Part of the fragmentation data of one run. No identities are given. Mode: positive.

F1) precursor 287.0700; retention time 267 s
> 50 %: 139.039
15–50 %: 81.022	123.046	165.056	207.068	229.133	249.048
4–15 %: 184.131	249.870	282.056

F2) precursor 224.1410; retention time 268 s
> 50 %: 165.055
15–50 %: 93.071	101.951	121.065
4–15 %: 79.055	97.969	119.047	141.962	166.055
≤ 4 %: 58.065

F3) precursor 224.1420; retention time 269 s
> 50 %: 165.055
15–50 %: 93.071	121.065
4–15 %: 79.054	97.968	101.949	141.956	166.056
≤ 4 %: 122.070	182.964

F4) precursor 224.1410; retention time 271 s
> 50 %: 165.055
15–50 %: 93.071	101.950	121.066
4–15 %: 79.054	97.970	166.059
≤ 4 %: 142.977

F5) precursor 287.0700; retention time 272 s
> 50 %: 139.040
15–50 %: 95.088	107.897	123.043	151.041	151.150	249.050	249.877
4–15 %: 231.863	269.148

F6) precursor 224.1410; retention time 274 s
> 50 %: 165.056
15–50 %: 93.070	101.950	121.065
4–15 %: 79.053	97.969	141.960	166.059	182.963
≤ 4 %: 137.963

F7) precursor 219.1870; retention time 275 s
> 50 %: 136.932	203.143
15–50 %: 178.124	204.148
4–15 %: 118.920	119.049	133.103	161.130	163.041
≤ 4 %: 121.101

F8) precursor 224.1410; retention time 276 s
> 50 %: 165.056
15–50 %: 93.071	121.065
4–15 %: 79.054	97.969	101.951	137.965	166.058
≤ 4 %: 91.053	119.050

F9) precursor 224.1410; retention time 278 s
> 50 %: 165.056
15–50 %: 93.070	101.952	121.066
4–15 %: 79.055	97.969	114.008	119.050	166.058	182.963

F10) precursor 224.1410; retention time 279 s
> 50 %: 165.056
15–50 %: 93.071	101.950	121.066
4–15 %: 79.054	119.051	138.973	166.061
≤ 4 %: 91.054	122.069

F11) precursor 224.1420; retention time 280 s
> 50 %: 165.056
15–50 %: 93.070	121.065	163.149	180.176	208.170
4–15 %: 79.055	97.101	101.951	166.060

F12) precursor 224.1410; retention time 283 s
> 50 %: 165.055
15–50 %: 93.071	101.950	121.066	163.073
4–15 %: 79.055	91.056	119.050	142.979	166.060

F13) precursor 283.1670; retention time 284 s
> 50 %: 177.089
15–50 %: 207.099
4–15 %: 178.087

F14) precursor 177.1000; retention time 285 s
> 50 %: 98.962
15–50 %: 69.046	93.974	95.973	96.056	98.984	118.085	123.070	149.022
4–15 %: 148.065

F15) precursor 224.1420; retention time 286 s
> 50 %: 165.055
15–50 %: 93.070	121.066
4–15 %: 58.066	60.080	79.054	97.969	101.950	119.049	166.060

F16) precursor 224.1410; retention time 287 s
> 50 %: 165.055
15–50 %: 93.071	121.065
4–15 %: 79.054	101.951	119.050	122.070	166.060
≤ 4 %: 141.936

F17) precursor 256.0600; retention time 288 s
> 50 %: 194.010
4–15 %: 165.979	195.012	196.006

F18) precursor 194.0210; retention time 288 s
> 50 %: 138.067
15–50 %: 113.963	135.045	136.023	165.979
4–15 %: 72.937	139.068	160.020	166.983	167.973

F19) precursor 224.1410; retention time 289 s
> 50 %: 165.056
15–50 %: 93.070	101.951	121.065
4–15 %: 58.065	79.054	94.072	137.966	142.981	166.058

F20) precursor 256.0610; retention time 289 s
> 50 %: 194.010
4–15 %: 136.933	165.979	195.013	196.006
≤ 4 %: 167.995

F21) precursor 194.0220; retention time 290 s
> 50 %: 138.067
15–50 %: 113.964	135.045
4–15 %: 71.952	72.937	110.070	139.069

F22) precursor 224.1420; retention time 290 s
> 50 %: 165.055
15–50 %: 93.071	101.951	121.066
4–15 %: 79.055	166.060
≤ 4 %: 58.064	97.969	122.067	137.966

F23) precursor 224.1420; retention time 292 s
> 50 %: 165.055
15–50 %: 93.070	121.065
4–15 %: 79.055	97.969	101.951	119.050	166.061
≤ 4 %: 138.970	182.962

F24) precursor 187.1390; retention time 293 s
> 50 %: 88.022
4–15 %: 83.087	90.020	105.070	108.051	142.068	143.074	145.097	147.080	149.955

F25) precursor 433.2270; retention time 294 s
> 50 %: 155.071
15–50 %: 173.081	217.108	389.181
4–15 %: 111.044	156.074	261.134	345.155	390.185
≤ 4 %: 218.111

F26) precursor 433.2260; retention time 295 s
> 50 %: 155.071
15–50 %: 173.081	217.108	389.180
4–15 %: 111.046	156.075	261.133	345.155	390.187
≤ 4 %: 218.110

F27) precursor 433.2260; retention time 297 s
> 50 %: 155.071
15–50 %: 173.082	217.106	389.180
4–15 %: 95.084	111.044	125.097	156.074	171.113	199.151

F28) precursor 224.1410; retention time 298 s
> 50 %: 165.056
15–50 %: 93.070	121.065
4–15 %: 79.055	101.951	121.074	141.959	166.060
≤ 4 %: 97.969	119.049

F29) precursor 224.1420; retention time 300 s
> 50 %: 165.056
15–50 %: 93.070	121.066
4–15 %: 79.055	97.970	101.951	138.971	166.060
≤ 4 %: 122.071	141.963

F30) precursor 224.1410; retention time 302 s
> 50 %: 165.055
15–50 %: 93.071	121.066
4–15 %: 79.054	97.970	101.951	122.070	166.057
≤ 4 %: 119.049	138.970

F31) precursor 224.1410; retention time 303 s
> 50 %: 165.055
15–50 %: 93.070	121.065
4–15 %: 58.064	79.055	101.951	119.049	166.058
≤ 4 %: 60.081

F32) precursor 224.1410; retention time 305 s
> 50 %: 165.056
15–50 %: 93.070	121.065	166.059
4–15 %: 79.055	97.969	101.950	119.049
≤ 4 %: 58.066	137.963

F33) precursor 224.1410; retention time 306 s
> 50 %: 165.056
15–50 %: 93.071	121.065
4–15 %: 79.055	91.057	97.969	101.950	119.050	137.964	166.053

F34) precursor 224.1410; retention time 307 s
> 50 %: 165.056
15–50 %: 93.070	121.065
4–15 %: 79.054	101.951	166.060
≤ 4 %: 97.970

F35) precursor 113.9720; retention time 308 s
> 50 %: 58.065	77.039
15–50 %: 59.072	72.938	75.029	92.058	97.065	100.110
4–15 %: 74.100	91.001

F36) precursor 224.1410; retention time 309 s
> 50 %: 165.055
15–50 %: 93.070	121.066
4–15 %: 79.054	101.951	166.059
≤ 4 %: 58.065	94.073	97.969	119.050

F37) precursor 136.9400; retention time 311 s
> 50 %: 98.985
15–50 %: 98.961
4–15 %: 80.975

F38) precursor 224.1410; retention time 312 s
> 50 %: 165.055
15–50 %: 93.071	121.065
4–15 %: 60.081	79.055	101.950	119.048	122.068	166.058	187.132

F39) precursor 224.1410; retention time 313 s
> 50 %: 165.056
15–50 %: 93.071	121.065
4–15 %: 79.055	101.951	119.052	138.970	166.058	187.131
≤ 4 %: 97.969

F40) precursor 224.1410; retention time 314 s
> 50 %: 165.055
15–50 %: 93.070	121.066
4–15 %: 79.056	101.952	166.061
≤ 4 %: 58.065	97.970	119.049

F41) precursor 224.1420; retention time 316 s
> 50 %: 165.056
15–50 %: 93.071	121.066
4–15 %: 79.055	94.075	97.969	101.950	166.060
≤ 4 %: 81.071	122.070

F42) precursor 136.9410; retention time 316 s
> 50 %: 98.985
15–50 %: 80.975	98.963

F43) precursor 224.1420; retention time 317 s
> 50 %: 165.056
15–50 %: 93.071	121.065
4–15 %: 58.066	79.055	101.950	166.061
≤ 4 %: 95.084	182.962

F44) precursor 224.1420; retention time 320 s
> 50 %: 165.055
15–50 %: 93.071	121.066
4–15 %: 79.055	101.948	166.059	175.153
≤ 4 %: 97.970	109.104	122.070

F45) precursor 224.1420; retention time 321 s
> 50 %: 165.055
15–50 %: 93.070	121.065
4–15 %: 79.054	95.088	101.951	119.049	166.058
≤ 4 %: 60.083	97.970

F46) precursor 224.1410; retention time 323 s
> 50 %: 165.056
15–50 %: 93.071	121.066
4–15 %: 58.065	79.055	101.951	109.102	166.059	175.148	207.032

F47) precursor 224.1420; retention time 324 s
> 50 %: 165.056
15–50 %: 93.070	121.065	207.032
4–15 %: 60.082	79.053	101.950	119.051	166.059	208.031

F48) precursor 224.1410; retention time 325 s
> 50 %: 165.056
15–50 %: 93.070	121.066
4–15 %: 79.055	101.951	119.050	166.060	207.032
≤ 4 %: 142.975

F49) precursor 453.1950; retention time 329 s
> 50 %: 155.071	237.076	409.150
15–50 %: 193.050	281.104	410.152
4–15 %: 149.024	156.075	238.080	365.123

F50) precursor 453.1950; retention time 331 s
> 50 %: 155.071	409.149
15–50 %: 193.051	237.075	281.101	413.267
4–15 %: 111.043	156.073	365.125	410.146

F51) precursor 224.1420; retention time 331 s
> 50 %: 100.113	165.055
15–50 %: 93.070	121.065	143.118
4–15 %: 58.065	79.055	101.117	101.950	166.059

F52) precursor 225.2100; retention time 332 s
> 50 %: 100.113
15–50 %: 143.119	165.056
4–15 %: 83.086	93.070	101.116	121.066	144.122
≤ 4 %: 101.950

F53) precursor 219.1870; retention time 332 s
> 50 %: 136.932
15–50 %: 178.124	203.142
4–15 %: 118.920	119.048	135.045	140.928	163.042	207.035
≤ 4 %: 204.144

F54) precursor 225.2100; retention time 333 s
> 50 %: 100.113
15–50 %: 143.118	165.054
4–15 %: 83.086	93.070	101.116	121.068
≤ 4 %: 61.040	144.120	166.059

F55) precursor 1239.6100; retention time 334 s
> 50 %: 625.158
15–50 %: 626.161
4–15 %: 163.063	627.163	637.403

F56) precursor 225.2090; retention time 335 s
> 50 %: 100.112	165.055
15–50 %: 93.070	121.065	143.119
4–15 %: 83.087	94.073	101.117	101.951	166.058

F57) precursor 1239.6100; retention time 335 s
> 50 %: 625.156
15–50 %: 626.144
4–15 %: 131.046	163.062	241.069	437.341	447.247	626.171	627.159	637.423

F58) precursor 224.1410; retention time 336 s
> 50 %: 165.055
15–50 %: 93.071	100.112	121.066
4–15 %: 79.055	101.951	143.119	166.059
≤ 4 %: 91.057	119.050

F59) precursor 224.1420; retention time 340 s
> 50 %: 165.056
15–50 %: 93.071	100.113	121.065
4–15 %: 60.081	79.055	101.951	119.049	143.119	166.061

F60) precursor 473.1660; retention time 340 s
> 50 %: 429.119
15–50 %: 341.065	385.092	430.122
4–15 %: 149.024	193.050	386.096	431.126
≤ 4 %: 342.072

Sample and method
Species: Camellia sinensis
Material: green tea
Title: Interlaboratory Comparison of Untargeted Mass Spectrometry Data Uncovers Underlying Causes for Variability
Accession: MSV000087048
